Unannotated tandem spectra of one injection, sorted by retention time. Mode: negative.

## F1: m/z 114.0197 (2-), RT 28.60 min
96.0091[1.00]
114.0198[0.33]
72.9928[0.17]
52.0187[0.11]
72.0087[0.05]
95.7870[0.03]
64.6966[0.03]

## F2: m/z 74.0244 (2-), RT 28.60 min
74.0244[1.00]
57.9929[0.56]
58.0054[0.14]
62.3824[0.03]
86.6323[0.03]
79.4739[0.03]
91.7039[0.03]
67.6956[0.03]
76.1850[0.03]
50.8887[0.03]
61.1992[0.03]
69.0358[0.03]
55.8146[0.03]
58.1702[0.02]
59.6994[0.02]
55.7347[0.02]
55.4806[0.02]
57.2345[0.02]
59.5529[0.02]

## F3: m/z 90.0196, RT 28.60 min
90.0196[1.00]

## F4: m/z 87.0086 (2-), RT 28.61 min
87.0086[1.00]
91.7332[0.14]
91.6321[0.13]
93.4526[0.13]
66.4278[0.12]
63.1644[0.12]
100.5446[0.11]
58.1275[0.11]
53.9499[0.10]
51.6119[0.10]
56.0163[0.10]
57.2764[0.10]
54.5705[0.09]

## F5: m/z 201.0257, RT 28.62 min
59.0133[1.00]
157.0359[0.10]
201.0258[0.07]

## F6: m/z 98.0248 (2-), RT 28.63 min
98.0248[1.00]
75.8128[0.01]
110.3698[0.01]
68.9055[0.01]
73.8500[0.01]
75.1028[0.01]
55.9000[0.01]

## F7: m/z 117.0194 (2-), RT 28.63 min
73.0292[1.00]
117.0195[0.30]
99.0089[0.11]
59.0133[0.04]

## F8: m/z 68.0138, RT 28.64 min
68.0138[1.00]
50.0030[0.57]
65.9981[0.03]

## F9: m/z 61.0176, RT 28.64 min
61.0176[1.00]
60.9881[0.09]
60.9926[0.04]

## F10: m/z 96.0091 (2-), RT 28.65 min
96.0091[1.00]
68.0137[0.27]
77.9693[0.22]
52.0186[0.12]
78.9588[0.08]
82.2969[0.05]
74.4393[0.05]
83.3983[0.05]
69.8792[0.04]
61.0713[0.04]
80.7404[0.04]
50.5906[0.04]
50.1354[0.04]
51.8223[0.04]
74.3678[0.04]
67.4749[0.04]
52.7714[0.04]
54.2739[0.04]
56.9110[0.04]

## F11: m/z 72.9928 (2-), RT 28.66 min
72.9928[1.00]
88.0921[0.01]
85.6604[0.01]
50.5924[0.01]
59.1365[0.01]
67.7787[0.01]
89.6535[0.01]
77.0816[0.01]
86.5464[0.01]
56.3911[0.01]

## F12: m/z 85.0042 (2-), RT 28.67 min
85.0042[1.00]
57.9929[0.10]
91.6336[0.01]
54.1050[0.01]
67.5611[0.01]
59.9300[0.01]

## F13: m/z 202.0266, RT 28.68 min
59.0133[1.00]
60.0167[0.12]
158.0365[0.06]
202.0271[0.05]

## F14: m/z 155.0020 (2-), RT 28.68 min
59.0132[1.00]
172.9583[0.42]
91.6333[0.42]
111.0451[0.37]
113.0610[0.36]
78.6380[0.25]
111.0816[0.25]
164.6360[0.22]
72.9927[0.21]
116.0560[0.20]
118.7459[0.20]
80.0856[0.20]
68.6439[0.19]
115.4184[0.19]
57.1781[0.18]
58.4530[0.18]
52.4042[0.17]
51.6705[0.16]
51.2170[0.16]
53.1613[0.13]

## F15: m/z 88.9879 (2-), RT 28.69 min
59.0133[1.00]
60.9927[0.41]
88.9879[0.30]
96.6496[0.04]
97.4234[0.04]
104.1459[0.04]
81.0523[0.04]
69.3188[0.04]
75.9409[0.04]
53.4877[0.04]
80.9263[0.04]
92.8269[0.04]
101.1897[0.04]
57.7764[0.04]
60.2908[0.03]

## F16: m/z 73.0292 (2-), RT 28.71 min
73.0292[1.00]
80.8070[0.01]
76.0378[0.01]
77.4479[0.01]
70.0698[0.01]
87.0429[0.01]
53.8167[0.01]
60.7072[0.01]
54.9669[0.01]
62.7904[0.01]

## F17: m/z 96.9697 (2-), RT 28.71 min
78.9588[1.00]
96.9697[0.21]

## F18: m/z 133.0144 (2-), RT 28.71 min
115.0038[1.00]
133.0144[0.44]
71.0135[0.42]
72.9928[0.10]
89.0243[0.07]

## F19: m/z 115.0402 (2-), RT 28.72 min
71.0499[1.00]
115.0402[0.52]
59.0133[0.20]
97.0296[0.13]
71.0135[0.12]
73.0405[0.04]
97.0126[0.03]

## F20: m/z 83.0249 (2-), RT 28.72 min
83.0249[1.00]
65.0140[0.21]
81.0345[0.08]
68.0011[0.05]
103.4178[0.04]
62.0881[0.03]
65.9980[0.03]
96.0816[0.03]
61.5413[0.03]
56.9913[0.03]

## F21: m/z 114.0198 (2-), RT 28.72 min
96.0091[1.00]
114.0198[0.20]
72.9927[0.19]
52.0186[0.14]
72.0087[0.06]
91.6337[0.04]
82.1904[0.03]
54.4971[0.03]

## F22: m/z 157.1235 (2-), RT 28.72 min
157.1236[1.00]
114.9888[0.68]
59.0133[0.22]
139.0765[0.09]
113.0973[0.09]
97.0659[0.07]
72.9927[0.05]
75.0083[0.03]
117.0043[0.03]
113.0611[0.02]

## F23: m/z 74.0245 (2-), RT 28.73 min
74.0244[1.00]
57.9929[0.52]
58.0054[0.12]
89.6774[0.03]
84.9850[0.03]
76.1249[0.03]
71.7288[0.03]
84.2239[0.03]
58.9813[0.03]
54.7845[0.02]
60.1430[0.02]
62.0308[0.02]

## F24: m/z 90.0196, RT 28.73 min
90.0196[1.00]
72.6074[0.14]
56.8145[0.14]
68.4429[0.14]
78.1250[0.14]
75.0590[0.13]
69.2926[0.13]
58.9547[0.13]
64.4229[0.12]

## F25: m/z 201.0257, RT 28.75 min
59.0133[1.00]
157.0358[0.10]
201.0258[0.07]

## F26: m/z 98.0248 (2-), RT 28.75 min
98.0248[1.00]
91.6322[0.01]
71.0134[0.01]
112.4215[0.01]
63.7112[0.01]
91.6345[0.01]
96.0033[0.01]
73.0151[0.01]
73.4674[0.01]
61.1771[0.01]
55.5382[0.01]
53.1004[0.01]
66.5745[0.01]
56.3753[0.01]
76.0616[0.01]
63.6839[0.01]
80.0262[0.01]

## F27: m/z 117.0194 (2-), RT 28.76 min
73.0292[1.00]
117.0195[0.26]
99.0089[0.11]
59.0133[0.03]

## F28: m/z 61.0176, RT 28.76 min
61.0176[1.00]
60.9881[0.08]
60.9926[0.04]

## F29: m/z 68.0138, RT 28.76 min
68.0138[1.00]
50.0030[0.52]
65.9981[0.02]

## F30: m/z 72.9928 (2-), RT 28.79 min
72.9928[1.00]
88.7968[0.01]
61.1398[0.01]
68.9861[0.01]
66.7302[0.01]
51.3296[0.01]
52.6627[0.01]

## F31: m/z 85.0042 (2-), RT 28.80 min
85.0042[1.00]
57.9929[0.08]
91.6328[0.02]
59.0133[0.01]
103.6717[0.01]
52.9613[0.01]
63.9676[0.01]
68.1206[0.01]
68.1568[0.01]
71.3121[0.01]
59.2768[0.01]

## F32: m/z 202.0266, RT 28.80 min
59.0133[1.00]
60.0167[0.13]
202.0274[0.07]
158.0365[0.05]

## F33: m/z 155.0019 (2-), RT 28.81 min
59.0132[1.00]
91.6329[0.55]
111.0818[0.30]
76.1087[0.26]
137.3740[0.25]
96.7408[0.24]
113.8551[0.24]
109.9994[0.23]
136.4981[0.23]
101.0850[0.22]
63.9186[0.22]
135.1089[0.22]
94.3840[0.20]
79.7870[0.20]
131.4438[0.19]
50.1255[0.16]

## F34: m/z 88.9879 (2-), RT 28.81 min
59.0133[1.00]
60.9926[0.45]
88.9879[0.36]
66.3323[0.04]
96.8679[0.04]
77.3211[0.04]
78.6963[0.04]
60.1382[0.03]
102.6644[0.03]
76.6921[0.03]
58.4202[0.03]
51.0507[0.03]

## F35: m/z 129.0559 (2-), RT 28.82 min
129.0559[1.00]
59.0133[0.61]
111.0453[0.38]
85.0658[0.28]
57.0340[0.20]
83.0500[0.08]
111.5543[0.05]
121.4560[0.05]
143.1393[0.04]
66.6212[0.04]
85.7775[0.04]
54.4599[0.04]
53.1403[0.04]
57.6036[0.04]
56.1843[0.04]
56.8297[0.04]
52.3181[0.04]
56.4953[0.04]

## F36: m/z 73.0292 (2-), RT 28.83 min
73.0291[1.00]
82.4348[0.01]
62.5994[0.01]
75.7569[0.01]
81.1771[0.01]
85.9005[0.01]
63.3161[0.01]
76.2997[0.01]
69.5903[0.01]
81.0951[0.01]
63.7432[0.01]
71.5150[0.01]
65.5427[0.01]
64.6419[0.01]
54.1706[0.01]

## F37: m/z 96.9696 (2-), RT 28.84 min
78.9588[1.00]
96.9696[0.18]

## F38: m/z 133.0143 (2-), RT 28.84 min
115.0038[1.00]
133.0144[0.44]
71.0135[0.41]
72.9928[0.09]
89.0243[0.06]

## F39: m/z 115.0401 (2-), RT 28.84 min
71.0499[1.00]
115.0402[0.56]
59.0133[0.21]
97.0295[0.12]
73.0404[0.11]
71.0135[0.10]

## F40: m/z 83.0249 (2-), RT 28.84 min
83.0249[1.00]
81.0344[0.06]
65.0140[0.06]
60.3182[0.03]
64.7436[0.03]
54.5965[0.03]
64.8592[0.03]
63.4803[0.03]
53.1795[0.03]
64.0061[0.03]
54.5713[0.03]

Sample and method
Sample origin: Mus musculus
MS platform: Thermo Exactive Plus Orbitrap
Time: 9 h
Material: bone marrow-derived macrophages
Method: HILIC, negative mode
Genotype: wild type
Treatment: medium control (no LPS, complete medium)
This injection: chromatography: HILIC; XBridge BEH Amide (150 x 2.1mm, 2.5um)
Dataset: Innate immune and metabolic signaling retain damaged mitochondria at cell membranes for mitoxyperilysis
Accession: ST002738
